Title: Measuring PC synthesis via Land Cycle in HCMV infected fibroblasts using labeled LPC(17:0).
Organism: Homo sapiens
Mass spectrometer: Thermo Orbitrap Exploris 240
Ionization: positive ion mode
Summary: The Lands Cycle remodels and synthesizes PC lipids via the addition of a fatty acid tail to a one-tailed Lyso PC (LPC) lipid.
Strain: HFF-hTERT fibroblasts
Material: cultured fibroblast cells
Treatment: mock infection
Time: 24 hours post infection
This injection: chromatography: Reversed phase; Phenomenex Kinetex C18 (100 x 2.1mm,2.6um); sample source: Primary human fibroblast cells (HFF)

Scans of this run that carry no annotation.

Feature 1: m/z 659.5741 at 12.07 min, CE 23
'95.0511': 0.011
'108.0116': 0.013
'198.9343': 0.011
'217.7518': 0.012
'219.0733': 0.012
'291.2294': 0.200
'369.3517': 0.029
'486.4932': 0.012
'659.5732': 1.000

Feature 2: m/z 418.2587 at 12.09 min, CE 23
'85.0227': 0.750
'96.0109': 1.000
'129.9707': 0.931
'208.0949': 0.991
'362.3077': 0.824

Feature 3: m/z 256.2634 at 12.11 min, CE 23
'256.1858': 0.008
'256.2632': 1.000

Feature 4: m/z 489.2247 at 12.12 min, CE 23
'73.9146': 0.012
'110.8423': 0.012
'166.0965': 0.012
'202.0891': 0.026
'274.7015': 0.011
'377.1876': 0.029
'415.6873': 0.015
'418.9957': 0.018
'433.2503': 0.041
'489.2253': 1.000

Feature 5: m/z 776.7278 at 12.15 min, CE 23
'102.1278': 1.000
'153.8826': 0.292
'155.9044': 0.286
'184.0137': 0.299
'244.1705': 0.256
'262.1307': 0.268
'335.3931': 0.252
'383.0623': 0.309
'434.7641': 0.333
'453.3932': 0.250
'566.7081': 0.281

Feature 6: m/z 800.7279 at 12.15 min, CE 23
'102.1279': 1.000
'184.0736': 0.472
'202.0889': 0.448
'324.9356': 0.238
'381.0285': 0.273
'402.2312': 0.271
'437.1901': 0.235

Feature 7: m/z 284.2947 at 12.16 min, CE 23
'284.2946': 1.000

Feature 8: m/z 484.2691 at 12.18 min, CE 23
'89.0597': 0.132
'107.9670': 0.078
'133.0860': 0.143
'155.9366': 0.061
'202.0656': 0.118
'209.1180': 0.074
'272.0976': 0.065
'304.6677': 0.066
'310.2838': 0.060
'327.2019': 0.077
'399.1785': 0.227
'417.9585': 0.064
'467.3568': 0.149
'484.2744': 1.000

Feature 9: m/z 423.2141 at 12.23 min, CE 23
'56.0193': 0.015
'89.0595': 0.016
'112.9901': 0.013
'120.8350': 0.012
'133.0859': 0.016
'354.1394': 0.014
'378.2533': 0.014
'423.2141': 1.000

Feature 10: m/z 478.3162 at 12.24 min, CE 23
'150.1267': 0.842
'186.9325': 0.961
'225.2159': 0.936
'271.7617': 0.873
'390.1147': 1.000
'453.8573': 0.844

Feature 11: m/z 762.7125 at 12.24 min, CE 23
'184.0730': 1.000
'299.0839': 0.207
'301.0591': 0.312
'431.0916': 0.229
'432.0850': 0.252
'490.2062': 0.188
'577.5206': 0.454
'642.0200': 0.178

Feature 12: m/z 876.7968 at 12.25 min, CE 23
'102.9969': 0.035
'127.1414': 0.040
'353.4200': 0.049
'575.5034': 0.041
'576.5039': 0.077
'577.5169': 0.638
'578.5219': 1.000
'579.5279': 0.071
'592.5352': 0.043
'597.4846': 0.034
'603.5320': 0.262
'604.5375': 0.486
'848.4797': 0.036

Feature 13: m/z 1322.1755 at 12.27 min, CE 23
'182.1548': 0.042
'188.0594': 0.042
'287.2507': 0.044
'697.5884': 1.000
'698.5914': 0.950
'699.5978': 0.084
'1006.8804': 0.044

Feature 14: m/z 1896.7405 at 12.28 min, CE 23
'279.2295': 0.095
'647.5733': 1.000
'648.5767': 0.510

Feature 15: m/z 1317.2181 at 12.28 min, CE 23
'206.8739': 0.135
'369.3516': 1.000
'370.3548': 0.269
'538.9703': 0.146
'857.4352': 0.150
'936.9927': 0.137

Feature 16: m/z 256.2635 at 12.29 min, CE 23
'256.1861': 0.010
'256.2632': 1.000

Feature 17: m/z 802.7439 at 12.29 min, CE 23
'102.1279': 1.000
'140.1501': 0.230
'282.9229': 0.228
'347.7371': 0.261
'436.7306': 0.268
'496.8585': 0.241

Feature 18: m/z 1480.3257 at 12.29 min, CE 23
'182.1683': 0.041
'386.8523': 0.048
'597.8611': 0.048
'642.0801': 0.048
'804.0173': 0.058
'855.7405': 1.000
'855.8391': 0.077
'856.7416': 0.092
'1223.6270': 0.045
'1257.6206': 0.043
'1269.1984': 0.055

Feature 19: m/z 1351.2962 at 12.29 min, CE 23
'155.8181': 0.781
'168.0777': 0.803
'172.9616': 0.745
'317.1476': 0.999
'558.6000': 0.928
'680.1950': 0.896
'797.4833': 0.967
'826.8145': 0.912
'868.3654': 1.000

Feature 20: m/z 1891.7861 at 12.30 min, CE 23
'166.1590': 0.140
'185.8008': 0.150
'211.2454': 0.156
'275.0598': 0.163
'369.2294': 0.168
'369.3510': 1.000
'372.7885': 0.144
'430.6428': 0.184
'1050.2417': 0.166
'1319.3812': 0.149
'1329.5253': 0.183
'1370.6334': 0.166
'1470.3807': 0.154
'1821.4465': 0.184

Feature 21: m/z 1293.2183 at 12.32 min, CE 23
'150.1542': 0.021
'161.1330': 0.046
'308.7342': 0.023
'369.3515': 1.000
'370.3572': 0.042
'742.0005': 0.026
'975.4291': 0.027
'1063.2936': 0.025

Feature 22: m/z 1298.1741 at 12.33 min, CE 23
'305.2448': 0.066
'647.5731': 0.100
'673.5887': 1.000
'674.5934': 0.059

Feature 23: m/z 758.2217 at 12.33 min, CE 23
'149.0452': 0.139
'167.0558': 0.112
'184.0732': 0.277
'221.0845': 0.156
'225.0433': 0.137
'239.0951': 0.167
'281.0513': 0.399
'299.0617': 1.000
'341.0187': 0.156
'355.0695': 0.482
'359.0287': 0.300
'415.0369': 0.480
'429.0886': 0.755
'503.1074': 0.621

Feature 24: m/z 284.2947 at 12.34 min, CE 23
'284.2947': 1.000

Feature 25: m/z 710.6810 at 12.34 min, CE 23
'460.5563': 1.000
'519.3678': 1.000
'641.4445': 0.822
'693.5367': 0.767

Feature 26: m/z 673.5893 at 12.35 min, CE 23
'90.0685': 0.061
'149.9545': 0.055
'158.1490': 0.063
'197.0280': 0.055
'210.0273': 0.056
'281.3287': 0.055
'298.1108': 0.060
'302.8482': 0.061
'305.2455': 0.986
'306.2485': 1.000
'307.2519': 0.438
'433.7204': 0.065
'502.1876': 0.058
'636.4831': 0.066

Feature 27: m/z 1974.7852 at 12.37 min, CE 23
'305.2448': 0.059
'673.5887': 1.000
'674.5926': 0.515

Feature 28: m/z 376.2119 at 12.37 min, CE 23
'55.0249': 0.458
'115.1215': 0.460
'156.8087': 0.476
'202.0657': 1.000
'242.1836': 0.438
'254.7197': 0.505
'282.0104': 0.415
'307.3781': 0.456
'376.2148': 0.898

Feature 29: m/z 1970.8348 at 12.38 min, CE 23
'188.9972': 0.076
'289.0829': 0.074
'295.9979': 0.068
'369.3514': 1.000
'370.3557': 0.196
'529.4213': 0.065
'1205.0341': 0.068
'1701.8662': 0.073

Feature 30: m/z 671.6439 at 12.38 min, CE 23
'102.1277': 1.000
'259.0038': 0.619
'370.3055': 0.554
'413.1427': 0.635
'482.4289': 0.818
'510.4608': 0.961
'649.1812': 0.559

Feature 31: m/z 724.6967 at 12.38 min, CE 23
'99.0028': 0.838
'272.9051': 0.882
'284.9998': 0.967
'348.2290': 0.811
'402.1515': 0.854
'451.0411': 0.999
'515.0008': 1.000
'652.3420': 0.907

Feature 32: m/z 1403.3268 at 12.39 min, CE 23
'203.9420': 0.933
'726.7116': 1.000
'1001.0607': 0.984

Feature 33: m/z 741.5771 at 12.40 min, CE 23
'90.9766': 1.000
'109.1320': 0.169
'122.9868': 0.177
'445.9288': 0.194
'673.5902': 0.302

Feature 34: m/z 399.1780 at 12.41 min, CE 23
'65.0034': 0.005
'116.1069': 0.013
'134.1172': 0.015
'380.3524': 0.005
'381.3546': 0.010
'399.1777': 1.000

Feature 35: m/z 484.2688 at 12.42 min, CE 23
'89.0598': 0.115
'107.9668': 0.105
'133.0861': 0.181
'161.9502': 0.084
'177.1126': 0.114
'202.0657': 0.160
'221.8236': 0.098
'251.9668': 0.086
'321.1064': 0.083
'327.2001': 0.119
'343.7550': 0.076
'399.1783': 0.165
'467.3557': 0.161
'484.2745': 1.000

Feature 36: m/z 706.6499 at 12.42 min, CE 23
'151.0376': 0.214
'184.0728': 1.000
'262.9910': 0.168
'369.3515': 0.182
'519.0678': 0.182
'600.2174': 0.220

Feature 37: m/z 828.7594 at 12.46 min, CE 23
'102.1277': 1.000
'124.8687': 0.112
'202.0890': 0.194
'203.2433': 0.099
'230.8856': 0.101
'423.3412': 0.106
'624.4661': 0.138

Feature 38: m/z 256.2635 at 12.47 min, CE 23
'256.2632': 1.000

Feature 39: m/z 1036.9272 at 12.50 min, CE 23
'122.0213': 0.685
'202.0890': 1.000
'227.7392': 0.601
'501.5541': 0.668
'557.8957': 0.750
'564.0533': 0.616

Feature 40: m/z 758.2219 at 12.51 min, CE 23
'80.9478': 0.074
'149.0450': 0.086
'167.0557': 0.097
'184.0730': 0.210
'221.0845': 0.127
'239.0948': 0.208
'281.0509': 0.313
'299.0617': 1.000
'341.0186': 0.092
'355.0695': 0.434
'359.0287': 0.383
'415.0362': 0.355
'429.0889': 0.567
'503.1070': 0.578

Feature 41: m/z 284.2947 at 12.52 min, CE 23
'284.2946': 1.000

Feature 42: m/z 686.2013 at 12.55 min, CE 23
'202.0892': 0.096
'239.0955': 0.197
'341.0176': 0.086
'343.0163': 0.091
'355.0708': 0.337
'356.0700': 0.168
'357.0681': 0.311
'359.0285': 0.189
'360.0284': 0.194
'361.0260': 0.224
'429.0885': 0.534
'430.0893': 0.486
'431.0867': 1.000
'686.2022': 0.174

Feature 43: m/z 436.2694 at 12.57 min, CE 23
'55.1008': 0.698
'68.7430': 0.756
'81.9215': 0.624
'93.6729': 1.000
'94.4920': 0.782
'115.6905': 0.750
'116.4705': 0.658
'130.5838': 0.700
'251.4588': 0.806
'254.2139': 0.738

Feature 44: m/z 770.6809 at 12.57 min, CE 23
'89.0029': 0.108
'105.0139': 0.121
'220.1254': 0.115
'322.1955': 0.114
'340.3523': 0.130
'365.0425': 0.113
'369.3514': 1.000
'716.6251': 0.130
'719.6339': 0.140
'770.6760': 0.715

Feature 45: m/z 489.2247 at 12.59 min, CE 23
'53.0726': 0.011
'57.0016': 0.012
'66.0784': 0.012
'68.9733': 0.011
'135.1075': 0.013
'169.0383': 0.013
'184.1763': 0.013
'335.6992': 0.011
'341.2806': 0.012
'377.1873': 0.026
'395.0935': 0.014
'400.9848': 0.014
'433.2520': 0.020
'489.2254': 1.000

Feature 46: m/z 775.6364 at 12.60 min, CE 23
'86.9152': 0.013
'203.0970': 0.011
'311.3497': 0.013
'407.2920': 0.117
'498.8945': 0.012
'510.7663': 0.014
'775.6357': 1.000

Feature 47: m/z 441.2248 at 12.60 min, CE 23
'50.0808': 0.006
'64.9775': 0.009
'110.0210': 0.006
'119.1612': 0.007
'276.1743': 0.006
'343.6937': 0.006
'441.2245': 1.000

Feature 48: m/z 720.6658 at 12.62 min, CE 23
'96.8809': 0.792
'128.0205': 0.667
'144.0566': 0.690
'184.0735': 1.000
'673.7173': 0.685

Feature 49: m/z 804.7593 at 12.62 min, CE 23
'102.1277': 1.000
'128.9020': 0.129
'202.0890': 0.205
'284.8357': 0.144
'332.3956': 0.139
'344.9826': 0.125
'357.9066': 0.124
'409.8019': 0.134
'796.3084': 0.131

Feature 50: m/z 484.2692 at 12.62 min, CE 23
'74.0154': 0.064
'89.0599': 0.089
'107.9668': 0.080
'133.0861': 0.166
'399.1776': 0.243
'467.3583': 0.134
'484.2753': 1.000

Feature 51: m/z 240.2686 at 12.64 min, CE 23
'83.0854': 0.007
'198.7720': 0.006
'240.2685': 1.000

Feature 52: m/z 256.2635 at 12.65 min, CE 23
'256.2632': 1.000

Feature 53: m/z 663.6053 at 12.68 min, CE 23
'94.8612': 0.025
'267.8478': 0.024
'380.3503': 0.065
'381.3567': 0.116
'409.3396': 0.031
'495.2652': 0.221
'551.3275': 0.783
'552.3304': 0.098
'607.3906': 1.000
'608.3935': 0.172
'663.6043': 0.899

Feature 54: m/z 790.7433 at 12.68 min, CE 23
'88.1123': 0.072
'95.8907': 0.051
'121.0947': 0.047
'184.0732': 0.076
'216.8440': 0.046
'279.7019': 0.051
'379.8776': 0.064
'605.5499': 1.000
'605.6064': 0.079
'606.5547': 0.119
'640.3268': 0.057
'734.2120': 0.054

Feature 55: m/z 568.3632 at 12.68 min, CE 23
'64.8959': 0.527
'86.0924': 0.530
'172.0704': 0.475
'176.0978': 0.517
'202.0891': 1.000
'209.0919': 0.534
'242.0901': 0.545
'261.3061': 0.631
'339.4106': 0.535
'346.7857': 0.495
'483.2716': 0.836
'494.1392': 0.521

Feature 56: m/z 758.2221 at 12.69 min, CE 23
'149.0450': 0.095
'184.0735': 0.227
'221.0848': 0.116
'239.0952': 0.197
'281.0510': 0.436
'295.1034': 0.082
'299.0617': 1.000
'341.0183': 0.096
'355.0700': 0.385
'359.0290': 0.321
'415.0365': 0.450
'429.0887': 0.595
'503.1070': 0.566
'758.2236': 0.072

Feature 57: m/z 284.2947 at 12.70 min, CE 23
'284.2946': 1.000

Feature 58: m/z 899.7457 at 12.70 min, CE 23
'139.0696': 0.072
'202.0658': 0.126
'202.0890': 0.148
'285.2859': 0.070
'599.5024': 0.553
'600.5076': 0.729
'601.5179': 0.754
'602.5216': 1.000
'603.5358': 0.123
'654.4778': 0.076
'668.3241': 0.074
'770.0352': 0.072
'899.7401': 0.889

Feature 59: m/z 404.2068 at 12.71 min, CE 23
'87.9374': 0.784
'272.7572': 1.000
'312.7487': 0.839
'330.8738': 0.889

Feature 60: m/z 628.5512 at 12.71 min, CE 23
'97.8687': 0.834
'97.9535': 1.000
'188.1712': 0.802
'207.8800': 0.768
'266.0876': 0.873
'403.4856': 0.879
'587.5187': 0.859

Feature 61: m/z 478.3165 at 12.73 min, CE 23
'65.6613': 0.933
'67.1106': 0.892
'70.4796': 0.792
'75.2927': 0.980
'75.6423': 0.860
'78.7152': 0.789
'102.1915': 0.796
'104.5369': 0.994
'116.7874': 0.781
'190.7268': 0.848
'199.6027': 0.908
'288.3243': 1.000
'362.0717': 0.796
'379.6221': 0.818

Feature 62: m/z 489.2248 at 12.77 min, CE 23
'86.0581': 0.011
'92.9332': 0.013
'152.8340': 0.010
'239.9010': 0.011
'250.7479': 0.012
'377.1880': 0.022
'433.2512': 0.020
'466.6671': 0.013
'489.2249': 1.000

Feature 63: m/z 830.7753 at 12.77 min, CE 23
'102.1279': 1.000
'138.8960': 0.263
'166.0768': 0.210
'202.0889': 0.428
'265.9753': 0.229
'474.7459': 0.240
'677.1643': 0.244

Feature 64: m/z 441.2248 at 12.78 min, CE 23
'59.9291': 0.006
'68.0230': 0.006
'80.0020': 0.006
'124.9038': 0.006
'188.1091': 0.006
'338.1718': 0.006
'441.2245': 1.000

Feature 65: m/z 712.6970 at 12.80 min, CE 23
'96.5537': 1.000
'97.5579': 0.934
'118.1156': 0.779
'203.3511': 0.796
'395.5709': 0.796
'483.5986': 0.963
'589.3879': 0.905
'628.2255': 0.914

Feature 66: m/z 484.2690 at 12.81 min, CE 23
'89.0598': 0.104
'107.9667': 0.080
'129.1198': 0.056
'133.0862': 0.177
'164.8191': 0.067
'209.1174': 0.117
'258.9976': 0.082
'367.6537': 0.063
'399.1790': 0.184
'467.3584': 0.163
'484.2746': 1.000

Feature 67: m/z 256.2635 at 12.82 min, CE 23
'256.1855': 0.007
'256.2632': 1.000

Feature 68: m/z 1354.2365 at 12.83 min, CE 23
'266.2504': 0.021
'333.2774': 0.074
'401.1459': 0.022
'626.4318': 0.021
'675.6074': 0.078
'701.6202': 1.000
'702.6244': 0.094
'759.1581': 0.023
'850.8583': 0.023
'953.0250': 0.021

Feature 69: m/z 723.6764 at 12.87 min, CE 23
'78.9250': 0.724
'96.9236': 0.660
'113.9085': 0.613
'137.0986': 0.627
'427.0095': 0.648
'604.8385': 0.699
'712.4483': 1.000
'717.5768': 0.721

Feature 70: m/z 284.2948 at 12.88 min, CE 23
'284.2945': 1.000

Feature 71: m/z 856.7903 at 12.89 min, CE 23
'102.1276': 1.000
'252.0216': 0.084
'318.8375': 0.077
'334.0921': 0.089

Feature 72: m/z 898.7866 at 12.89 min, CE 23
'245.2257': 0.031
'261.2224': 0.032
'263.2369': 0.031
'599.5027': 0.631
'600.5070': 0.145
'601.5177': 1.000
'602.5223': 0.057
'603.5331': 0.121
'647.1805': 0.032
'690.9951': 0.034
'881.7598': 0.072
'898.7926': 0.977

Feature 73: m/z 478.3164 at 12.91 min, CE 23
'53.5275': 0.830
'64.6953': 0.822
'67.9195': 1.000
'138.4697': 0.906
'361.4595': 0.930
'369.6502': 0.897

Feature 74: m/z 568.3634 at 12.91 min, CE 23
'99.8630': 0.456
'196.8061': 0.564
'212.9745': 0.467
'483.2715': 1.000

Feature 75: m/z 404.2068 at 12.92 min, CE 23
'60.2436': 0.981
'68.8082': 0.954
'188.2516': 1.000
'311.0462': 0.939
'371.1006': 0.977

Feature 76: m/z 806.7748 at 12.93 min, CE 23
'102.1280': 0.930
'109.0626': 0.727
'207.0480': 0.754
'222.9896': 1.000
'223.2192': 0.678
'233.9632': 0.744
'485.3674': 0.674
'719.4726': 0.720

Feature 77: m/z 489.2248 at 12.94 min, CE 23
'78.0205': 0.010
'115.1143': 0.009
'279.9778': 0.009
'377.1883': 0.021
'433.2510': 0.015
'489.2255': 1.000

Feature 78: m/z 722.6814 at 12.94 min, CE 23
'86.0874': 0.536
'202.0889': 1.000
'313.3150': 0.618
'535.5131': 0.592
'608.3905': 0.583

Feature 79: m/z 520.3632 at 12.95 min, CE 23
'56.9758': 0.812
'73.9615': 0.801
'122.0310': 0.963
'142.0057': 0.799
'167.9939': 0.790
'203.1232': 0.987
'225.1030': 0.779
'253.2447': 1.000
'361.8224': 0.810
'397.2421': 0.944

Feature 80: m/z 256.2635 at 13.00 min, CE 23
'256.1855': 0.007
'256.2632': 1.000

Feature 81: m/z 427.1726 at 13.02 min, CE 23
'58.9410': 0.019
'95.0855': 0.021
'150.0090': 0.022
'202.0658': 0.038
'305.9397': 0.021
'427.1726': 1.000

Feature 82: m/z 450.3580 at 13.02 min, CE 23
'74.0984': 1.000
'93.0407': 0.902
'96.9998': 0.971
'245.1192': 0.882

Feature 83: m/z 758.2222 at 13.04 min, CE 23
'167.0554': 0.087
'184.0735': 0.223
'221.0846': 0.112
'239.0951': 0.200
'281.0509': 0.263
'295.1033': 0.074
'299.0619': 1.000
'341.0181': 0.105
'355.0695': 0.430
'359.0289': 0.330
'415.0360': 0.453
'429.0889': 0.669
'503.1067': 0.514
'758.2205': 0.077

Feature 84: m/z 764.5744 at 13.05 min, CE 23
'83.9674': 0.041
'102.1276': 1.000
'107.0354': 0.042
'194.8754': 0.044
'218.8805': 0.043
'239.0458': 0.052
'428.3525': 0.051
'607.3923': 0.148
'663.4509': 0.206

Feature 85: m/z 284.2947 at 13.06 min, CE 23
'284.2946': 1.000

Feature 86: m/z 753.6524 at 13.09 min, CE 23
'385.3074': 0.111
'753.6514': 1.000

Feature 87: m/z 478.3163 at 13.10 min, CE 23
'51.9749': 0.782
'62.0230': 0.841
'64.8834': 0.879
'111.8499': 1.000
'196.9665': 0.851
'365.1814': 0.888
'403.8410': 0.911

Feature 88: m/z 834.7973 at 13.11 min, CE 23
'102.1280': 0.537
'212.1501': 0.158
'267.9143': 0.144
'272.1501': 0.143
'299.0617': 0.232
'355.0687': 0.767
'356.0711': 0.260
'357.0685': 0.684
'582.2889': 0.153
'747.4904': 1.000
'818.7309': 0.161

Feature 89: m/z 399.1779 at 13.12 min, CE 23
'116.1069': 0.012
'134.1174': 0.015
'380.3520': 0.008
'381.3540': 0.008
'399.1778': 1.000

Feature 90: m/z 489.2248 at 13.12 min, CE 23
'61.9335': 0.013
'78.0446': 0.010
'97.0246': 0.010
'341.1140': 0.010
'377.1867': 0.017
'418.9966': 0.012
'433.2514': 0.017
'489.2252': 1.000

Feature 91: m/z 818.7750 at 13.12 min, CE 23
'88.1122': 1.000
'105.0122': 0.402
'315.9251': 0.394
'362.9870': 0.406
'384.1800': 0.440
'565.9311': 0.413
'574.8882': 0.390
'633.5799': 0.660
